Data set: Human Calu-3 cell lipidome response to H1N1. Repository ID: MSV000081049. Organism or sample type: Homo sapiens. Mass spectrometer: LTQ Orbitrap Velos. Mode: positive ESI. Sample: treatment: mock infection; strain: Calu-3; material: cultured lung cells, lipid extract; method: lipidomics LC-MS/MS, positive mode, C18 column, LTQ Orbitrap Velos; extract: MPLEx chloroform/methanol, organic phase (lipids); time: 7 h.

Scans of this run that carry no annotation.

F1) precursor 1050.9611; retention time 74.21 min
m/z = 388.2281, 978.7714, 988.5812, 993.0817, 1004.2894, 1005.3080, 1021.0653, 1033.2472, 1034.1062, 1043.0007
Rel. Int. = 39, 33, 34, 69, 44, 40, 37, 100, 39, 36

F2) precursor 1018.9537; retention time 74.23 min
m/z = 603.5997, 604.6188, 605.5931, 717.7341, 718.7798, 719.7834, 720.8447, 721.7832, 745.8063, 1001.8950
Rel. Int. = 34, 61, 50, 42, 84, 100, 18, 23, 21, 37

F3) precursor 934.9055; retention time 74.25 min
m/z = 549.8582, 577.6791, 605.5587, 634.6938, 636.6769, 662.6161, 877.3445, 898.0321, 917.8358, 918.8145
Rel. Int. = 29, 23, 31, 32, 35, 100, 25, 26, 93, 29

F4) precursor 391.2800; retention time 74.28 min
m/z = 113.0630, 148.9710, 166.9729, 261.1437, 279.1486, 373.2686
Rel. Int. = 22, 82, 18, 19, 100, 6

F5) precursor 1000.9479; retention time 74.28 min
m/z = 184.0705, 388.0272, 389.0295, 390.0280, 424.0033, 425.0023, 639.0422, 678.3626, 701.6655, 899.6223
Rel. Int. = 100, 44, 28, 31, 16, 13, 13, 14, 15, 13

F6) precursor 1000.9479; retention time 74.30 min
m/z = 424.1748, 650.4792, 651.4945, 697.6135, 701.7098, 940.7039, 966.2993, 969.0889, 982.5325, 983.9230
Rel. Int. = 13, 11, 11, 11, 42, 13, 14, 13, 34, 100

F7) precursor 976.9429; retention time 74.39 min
m/z = 564.6992, 649.9295, 676.7797, 677.7389, 702.9325, 703.8425, 958.5891, 959.3915, 960.0667, 976.9460
Rel. Int. = 15, 16, 29, 42, 35, 54, 13, 18, 100, 78

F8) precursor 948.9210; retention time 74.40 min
m/z = 693.5125, 765.8884, 836.5826, 838.0402, 888.6057, 890.4797, 912.4813, 918.5127, 930.2008, 931.9545
Rel. Int. = 53, 56, 100, 42, 50, 74, 62, 60, 50, 85

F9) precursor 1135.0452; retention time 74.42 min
m/z = 625.0219, 806.6890, 833.7355, 910.2090, 951.1388, 1093.1616, 1105.3284, 1106.7665, 1117.2709, 1118.2451
Rel. Int. = 46, 40, 100, 40, 46, 58, 48, 60, 94, 59

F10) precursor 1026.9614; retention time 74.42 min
m/z = 184.0710, 266.9902, 341.3217, 388.0257, 389.0306, 390.0294, 408.0341, 433.7459, 573.6959, 718.4028
Rel. Int. = 100, 7, 6, 14, 17, 44, 7, 6, 6, 6

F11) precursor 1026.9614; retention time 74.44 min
m/z = 643.6929, 679.8351, 705.7928, 729.8887, 966.8376, 979.9940, 995.1625, 1008.1377, 1008.9185, 1010.0590
Rel. Int. = 11, 15, 12, 14, 17, 11, 13, 13, 54, 100

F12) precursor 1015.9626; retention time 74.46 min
m/z = 389.1208, 390.1736, 689.7328, 715.8285, 716.6953, 725.6538, 979.9767, 996.9835, 998.1633, 999.2500
Rel. Int. = 25, 43, 27, 26, 67, 25, 30, 25, 100, 69

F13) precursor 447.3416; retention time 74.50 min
m/z = 141.0534, 208.9416, 289.0815, 307.2036, 365.4040, 385.3294, 387.0616, 391.2423, 429.3870, 430.2426
Rel. Int. = 65, 5, 100, 37, 4, 4, 6, 5, 33, 17

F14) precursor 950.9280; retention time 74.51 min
m/z = 551.5919, 565.5684, 651.6451, 663.6696, 676.9459, 677.8450, 691.6332, 838.8508, 932.8340, 933.9220
Rel. Int. = 27, 32, 31, 57, 33, 79, 29, 29, 72, 100

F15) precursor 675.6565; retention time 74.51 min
m/z = 95.0844, 97.1001, 109.0999, 111.1155, 121.0994, 123.1153, 125.1309, 135.1153, 265.2499, 675.6566
Rel. Int. = 34, 100, 27, 58, 12, 17, 10, 11, 7, 25

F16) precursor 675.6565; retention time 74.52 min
m/z = 211.2091, 233.2664, 289.2999, 393.4292, 419.4097, 615.4482, 616.9593, 636.1694, 657.5880, 658.5636
Rel. Int. = 25, 14, 41, 36, 49, 21, 21, 15, 100, 66

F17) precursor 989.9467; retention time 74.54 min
m/z = 661.5829, 689.7543, 690.6207, 716.8159, 929.7894, 946.6836, 953.6748, 957.1694, 971.9465, 973.0271
Rel. Int. = 22, 39, 49, 36, 25, 20, 21, 23, 86, 100

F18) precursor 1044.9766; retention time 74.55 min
m/z = 603.6998, 631.6196, 659.7556, 661.6636, 689.7115, 717.6957, 743.8745, 745.8402, 771.8463, 1028.0002
Rel. Int. = 20, 100, 25, 34, 32, 81, 27, 88, 25, 31

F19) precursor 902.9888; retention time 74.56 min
m/z = 95.0843, 109.0995, 121.1000, 135.1152, 184.0708, 265.2490, 601.5157, 603.5253, 605.5440, 843.6240
Rel. Int. = 7, 5, 4, 4, 100, 10, 5, 49, 6, 5

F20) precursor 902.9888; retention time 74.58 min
m/z = 518.4432, 603.5706, 621.7124, 649.6508, 843.7643, 865.0757, 868.0903, 884.8243, 885.7760, 886.4336
Rel. Int. = 13, 59, 9, 13, 100, 13, 17, 40, 47, 11

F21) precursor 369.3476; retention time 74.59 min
m/z = 109.1000, 135.1152, 147.1151, 161.1306, 175.1460, 215.1766, 243.2077, 259.2387, 327.0742, 369.3472
Rel. Int. = 7, 11, 12, 14, 6, 6, 6, 7, 10, 100

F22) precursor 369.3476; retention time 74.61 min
m/z = 161.1614, 203.2408, 215.1162, 233.2157, 243.1974, 257.2233, 259.2280, 287.2581, 327.0997, 351.2902
Rel. Int. = 52, 62, 46, 62, 100, 63, 59, 78, 48, 55

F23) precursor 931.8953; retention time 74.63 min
m/z = 563.5896, 604.6520, 649.9388, 663.6306, 675.8713, 872.6667, 889.7549, 896.3568, 913.5205, 914.2943
Rel. Int. = 84, 17, 59, 53, 100, 79, 16, 36, 30, 23

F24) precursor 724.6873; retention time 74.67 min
m/z = 361.3313, 364.2693, 410.3535, 606.6334, 644.4213, 664.4801, 666.3229, 681.5547, 706.6208, 707.5308
Rel. Int. = 19, 100, 4, 5, 8, 10, 17, 7, 56, 59

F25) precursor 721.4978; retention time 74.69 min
m/z = 183.9999, 185.0261, 391.2148, 533.4846, 595.3865, 661.4087, 685.4911, 689.4083, 702.8645, 703.7852
Rel. Int. = 100, 7, 7, 8, 4, 6, 8, 6, 11, 39

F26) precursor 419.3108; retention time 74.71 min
m/z = 71.0835, 127.0730, 148.9738, 275.1069, 293.1809, 359.1070, 361.2711, 373.3160, 401.4177, 402.3789
Rel. Int. = 5, 58, 14, 100, 41, 5, 4, 3, 31, 14

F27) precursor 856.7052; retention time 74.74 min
m/z = 184.0121, 838.8567
Rel. Int. = 100, 5

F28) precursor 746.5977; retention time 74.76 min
m/z = 184.0251, 547.3932, 605.6592, 728.0150, 728.8235, 729.7059
Rel. Int. = 100, 6, 10, 6, 5, 5

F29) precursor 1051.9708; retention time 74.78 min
m/z = 504.6731, 642.5194, 732.7465, 770.2196, 965.0948, 971.2905, 995.9576, 1008.1179, 1009.4645, 1017.0607
Rel. Int. = 38, 32, 29, 35, 45, 100, 38, 86, 94, 42

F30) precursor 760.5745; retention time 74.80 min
m/z = 184.0290, 281.0976, 505.1746, 547.3553, 702.6666, 742.6437, 743.7770
Rel. Int. = 100, 3, 4, 4, 4, 9, 12

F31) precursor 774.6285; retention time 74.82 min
m/z = 184.0455, 390.2657, 731.6854, 739.0681, 739.9628, 756.5378, 757.5687
Rel. Int. = 100, 3, 9, 5, 6, 6, 13

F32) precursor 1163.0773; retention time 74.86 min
m/z = 821.8560, 834.8018, 838.6704, 889.8148, 1039.1821, 1103.4340, 1104.0599, 1121.3615, 1135.0643, 1161.1411
Rel. Int. = 69, 71, 62, 63, 60, 71, 65, 59, 100, 62

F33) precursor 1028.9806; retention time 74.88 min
m/z = 647.6381, 673.7330, 678.9041, 701.8405, 729.7251, 743.7731, 755.8765, 969.1891, 1010.8744, 1011.9720
Rel. Int. = 12, 14, 11, 21, 36, 10, 11, 14, 38, 100

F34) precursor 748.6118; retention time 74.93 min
m/z = 184.0060, 185.0460, 364.3451, 385.1821, 607.7864, 688.6322, 690.0416, 730.3771, 731.5692
Rel. Int. = 100, 7, 9, 3, 3, 4, 4, 9, 6

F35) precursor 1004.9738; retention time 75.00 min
m/z = 649.6013, 703.8192, 705.8123, 731.8900, 899.4098, 968.9042, 970.2260, 986.0864, 987.0872, 988.0208
Rel. Int. = 13, 18, 29, 26, 12, 16, 40, 23, 53, 100

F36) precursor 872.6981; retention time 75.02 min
m/z = 183.9948, 501.3504, 575.6497, 716.7349, 760.9039, 812.4152, 813.5896, 837.7937, 854.8794, 855.7916
Rel. Int. = 100, 6, 8, 5, 4, 5, 4, 13, 23, 21

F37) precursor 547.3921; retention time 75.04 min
m/z = 305.0864, 323.2251, 417.2209, 435.2316, 487.4301, 489.6663, 528.5947, 529.4401, 530.3661, 538.6813
Rel. Int. = 100, 22, 4, 58, 3, 3, 3, 18, 42, 5

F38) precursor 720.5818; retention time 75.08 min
m/z = 183.9830, 579.4834, 643.5659, 702.5227, 703.5684
Rel. Int. = 100, 3, 3, 14, 6

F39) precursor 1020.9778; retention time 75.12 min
m/z = 95.0844, 97.1000, 109.0998, 111.1154, 123.1153, 137.1307, 267.2646, 323.3264, 663.6195, 719.6808
Rel. Int. = 12, 7, 9, 4, 6, 3, 3, 3, 100, 38

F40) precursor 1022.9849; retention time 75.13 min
m/z = 95.0844, 97.1002, 109.1000, 123.1154, 663.6196, 664.6235, 665.6263, 719.6817, 720.6854, 721.6884
Rel. Int. = 17, 11, 14, 11, 27, 96, 100, 7, 32, 42

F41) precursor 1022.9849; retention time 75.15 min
m/z = 663.7162, 664.7038, 665.7009, 719.7253, 720.7776, 721.7329
Rel. Int. = 33, 100, 83, 6, 24, 21

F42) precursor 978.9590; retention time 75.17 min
m/z = 574.4238, 576.5135, 691.7889, 705.7756, 842.1709, 933.3862, 942.7770, 943.8547, 960.8340, 962.1118
Rel. Int. = 46, 21, 28, 53, 19, 25, 34, 20, 100, 54

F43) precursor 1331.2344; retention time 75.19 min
m/z = 663.9441, 730.4629, 748.9771, 790.8141, 895.8334, 899.6343, 1019.8358, 1115.9135, 1314.5033, 1315.5397
Rel. Int. = 19, 15, 17, 18, 15, 17, 25, 21, 58, 100

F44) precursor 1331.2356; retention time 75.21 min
m/z = 667.8142, 686.6189, 796.8597, 1096.3671, 1135.1827, 1218.2817, 1273.6869, 1299.9081, 1312.8003, 1313.8143
Rel. Int. = 37, 39, 43, 37, 36, 44, 44, 53, 100, 80

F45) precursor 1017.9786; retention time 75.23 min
m/z = 453.1503, 623.3386, 634.7500, 958.3082, 958.9961, 960.0669, 981.7756, 999.4894, 1000.1287, 1001.3503
Rel. Int. = 26, 43, 28, 28, 24, 26, 44, 49, 100, 81

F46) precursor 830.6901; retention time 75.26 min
m/z = 184.0408
Rel. Int. = 100

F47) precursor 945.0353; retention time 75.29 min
m/z = 309.2976, 593.6301, 645.9003, 762.6125, 812.7684, 816.1794, 859.6093, 926.4967, 927.2439, 928.0354
Rel. Int. = 21, 15, 21, 26, 16, 27, 18, 41, 68, 100

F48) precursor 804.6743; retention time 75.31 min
m/z = 184.0395, 786.7327, 787.7563
Rel. Int. = 100, 8, 3

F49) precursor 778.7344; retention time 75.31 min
m/z = 104.1059, 124.9989, 184.0709, 185.0748, 186.0754
Rel. Int. = 3, 4, 100, 18, 7

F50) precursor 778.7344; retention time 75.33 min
m/z = 184.0410, 185.0786, 392.4153, 551.6543, 718.5396, 735.7762, 742.6379, 750.1736, 760.7620, 761.6093
Rel. Int. = 58, 40, 54, 38, 57, 34, 34, 32, 100, 68

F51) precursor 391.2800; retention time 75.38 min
m/z = 113.0488, 149.0157, 166.9737, 261.0265, 279.1078, 373.3159
Rel. Int. = 28, 77, 19, 20, 100, 7

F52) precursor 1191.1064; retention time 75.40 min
m/z = 889.9999, 918.0179, 926.5339, 1049.2368, 1130.7625, 1137.6157, 1145.6766, 1149.2573, 1161.5667, 1173.2498
Rel. Int. = 100, 43, 23, 18, 21, 26, 43, 28, 26, 45

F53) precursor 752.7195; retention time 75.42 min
m/z = 361.3589, 364.3083, 389.2189, 392.2774, 611.6331, 693.7750, 694.5260, 717.5675, 734.6611, 735.5813
Rel. Int. = 14, 27, 7, 100, 7, 14, 9, 9, 48, 41

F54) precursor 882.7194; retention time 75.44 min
m/z = 183.9605, 185.0444, 599.6427, 600.7654, 616.5743, 822.6310, 823.6626, 853.8064, 863.9181, 864.8278
Rel. Int. = 100, 9, 5, 5, 7, 6, 6, 4, 4, 10

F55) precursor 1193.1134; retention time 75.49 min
m/z = 663.6776, 889.8455, 890.8553, 891.9105, 919.0240, 919.9568, 1090.7406, 1133.1425, 1137.3104, 1175.3156
Rel. Int. = 29, 53, 80, 89, 38, 45, 54, 76, 33, 100

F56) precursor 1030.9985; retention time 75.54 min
m/z = 647.7421, 675.8889, 732.0043, 757.8673, 971.1200, 972.8585, 997.4487, 999.1965, 1013.8905, 1014.5917
Rel. Int. = 17, 14, 28, 43, 28, 14, 15, 19, 100, 19

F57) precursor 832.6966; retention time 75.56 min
m/z = 183.9922, 185.0827, 185.9940, 355.0878, 580.3591, 812.1813, 814.5173, 815.1265, 815.9137, 824.9652
Rel. Int. = 100, 35, 10, 6, 6, 6, 18, 11, 18, 7

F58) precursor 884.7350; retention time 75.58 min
m/z = 184.0677, 410.3408, 601.7214, 771.9274, 825.5579, 843.6976, 848.9551, 854.5044, 867.1448, 867.8772
Rel. Int. = 100, 6, 5, 6, 10, 5, 6, 6, 21, 4

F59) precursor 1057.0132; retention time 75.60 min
m/z = 305.1977, 472.1882, 495.2544, 800.8542, 969.2379, 984.9050, 1009.3600, 1016.1655, 1035.2528, 1039.2083
Rel. Int. = 46, 43, 32, 46, 37, 33, 38, 46, 95, 100

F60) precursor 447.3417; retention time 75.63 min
m/z = 141.0603, 149.0847, 287.1786, 289.0584, 307.2195, 429.3110, 430.2007, 431.1356
Rel. Int. = 73, 4, 4, 100, 34, 17, 10, 8
